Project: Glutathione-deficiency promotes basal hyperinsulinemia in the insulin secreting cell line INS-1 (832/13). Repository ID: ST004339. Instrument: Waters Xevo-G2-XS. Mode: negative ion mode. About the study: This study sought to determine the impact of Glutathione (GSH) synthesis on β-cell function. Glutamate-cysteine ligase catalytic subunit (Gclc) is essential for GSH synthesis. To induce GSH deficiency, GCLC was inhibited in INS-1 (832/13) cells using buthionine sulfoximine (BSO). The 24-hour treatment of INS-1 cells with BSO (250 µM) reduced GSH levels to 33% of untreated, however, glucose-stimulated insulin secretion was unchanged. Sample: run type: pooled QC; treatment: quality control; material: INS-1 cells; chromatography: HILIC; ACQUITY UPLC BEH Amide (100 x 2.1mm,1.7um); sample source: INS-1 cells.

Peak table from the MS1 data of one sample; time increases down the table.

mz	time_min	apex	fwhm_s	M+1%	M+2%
490.328	2.62	1.2e4	7	26	-
497.165	2.62	3.4e4	3	24	12
816.533	2.62	1.1e4	9	51	-
519.147	2.62	7.8e3	4	30	-
540.320	2.62	7.7e3	5	32	-
134.893	2.62	7.4e3	29	-	-
92.926	2.63	9.6e3	26	-	-
822.568	2.63	8.0e3	10	45	-
842.550	2.63	7.3e3	4	-	-
709.503	2.63	2.2e4	5	36	37
478.329	2.63	8.5e3	9	27	-
659.512	2.64	3.2e4	6	35	10
140.047	2.64	1.4e4	5	-	-
657.497	2.64	7.9e3	7	38	-
119.042	2.64	6.3e3	6	-	-
178.841	2.64	7.4e3	30	-	-
514.306	2.65	2.4e4	7	27	-
313.239	2.65	1.5e4	3	22	-
309.089	2.65	9.9e3	5	-	-
597.286	2.65	7.8e3	6	31	40
522.270	2.65	5.8e3	9	-	-
314.095	2.66	8.9e4	5	-	-
313.094	2.66	5.2e4	5	-	-
310.091	2.66	4.0e4	5	-	-
409.304	2.66	1.0e4	2	-	-
414.071	2.66	7.7e3	3	-	-
302.378	2.66	6.2e3	2	-	-
555.272	2.66	6.4e4	2	-	-
551.203	2.66	1.1e4	3	-	-
550.202	2.66	9.2e3	3	-	-
414.066	2.66	7.9e3	5	-	-
842.543	2.66	6.1e3	11	-	-
166.017	2.67	1.7e4	19	-	-
541.171	2.67	1.3e4	4	36	-
509.342	2.67	1.2e4	3	20	25
540.176	2.67	6.9e3	18	-	-
406.039	2.67	1.7e4	4	25	37
415.070	2.67	7.5e3	5	-	-
950.577	2.68	3.3e4	14	55	-
531.274	2.68	2.3e4	2	-	-
416.072	2.68	9.3e3	4	-	-
377.256	2.68	4.2e4	2	18	32
498.288	2.68	4.0e4	3	29	-
952.591	2.68	3.5e4	14	47	-
252.940	2.68	8.2e3	30	-	-
533.290	2.69	1.2e4	3	-	-
237.090	2.70	5.5e3	8	-	-
258.922	2.71	4.1e4	2	-	-
450.296	2.71	1.2e4	10	-	-
955.608	2.71	5.6e3	13	-	-
924.563	2.71	5.0e4	11	46	-
398.103	2.71	2.2e4	58	-	-
641.314	2.71	1.6e4	8	31	37
383.289	2.72	9.3e3	3	-	-
630.331	2.72	9.3e3	6	33	-
597.277	2.72	5.7e3	3	-	-
926.576	2.73	6.3e4	11	43	-
928.590	2.73	5.8e4	13	41	-
922.545	2.73	9.0e3	15	60	-
311.222	2.73	6.7e3	3	-	-
632.342	2.73	6.7e3	8	35	-
900.560	2.73	2.8e4	12	-	-
898.554	2.73	1.4e4	15	-	-
94.923	2.73	8.8e3	26	-	-
507.269	2.74	3.8e4	1	-	-
806.533	2.74	5.9e3	9	47	98
522.264	2.74	5.6e3	4	-	-
901.564	2.75	1.3e4	13	-	-
267.063	2.75	1.0e4	9	-	-
687.338	2.75	9.5e3	9	30	-
922.555	2.75	8.2e3	3	-	-
267.067	2.75	9.8e3	4	-	-
586.354	2.75	9.7e3	7	37	-
608.334	2.75	7.5e3	8	36	-
899.550	2.75	6.9e3	7	-	-
483.270	2.76	5.4e4	2	21	5
606.326	2.76	2.2e4	5	32	-
658.417	2.76	1.5e4	2	36	-
552.307	2.76	6.3e4	5	27	-
602.301	2.76	6.2e4	4	27	-
258.922	2.76	4.4e4	3	-	-
604.309	2.76	4.1e4	5	29	-
773.394	2.76	2.7e4	12	-	-
685.340	2.76	2.4e4	9	28	-
584.345	2.76	2.1e4	6	39	-
534.354	2.76	2.1e4	7	31	-
902.574	2.76	9.5e3	9	47	-
399.103	2.76	5.9e3	58	-	-
713.560	2.77	1.8e4	3	40	21
235.074	2.77	6.5e3	11	-	-
431.147	2.77	5.4e3	56	-	-
763.550	2.77	1.3e4	3	-	-
764.527	2.77	8.6e3	7	-	-
482.257	2.77	8.1e3	2	-	-
765.546	2.77	8.1e3	4	-	-
242.959	2.77	7.6e3	7	-	-
462.297	2.78	8.5e4	5	20	-
307.111	2.78	1.1e4	3	24	-
904.589	2.78	6.8e3	11	-	-
582.322	2.78	1.9e4	7	32	-
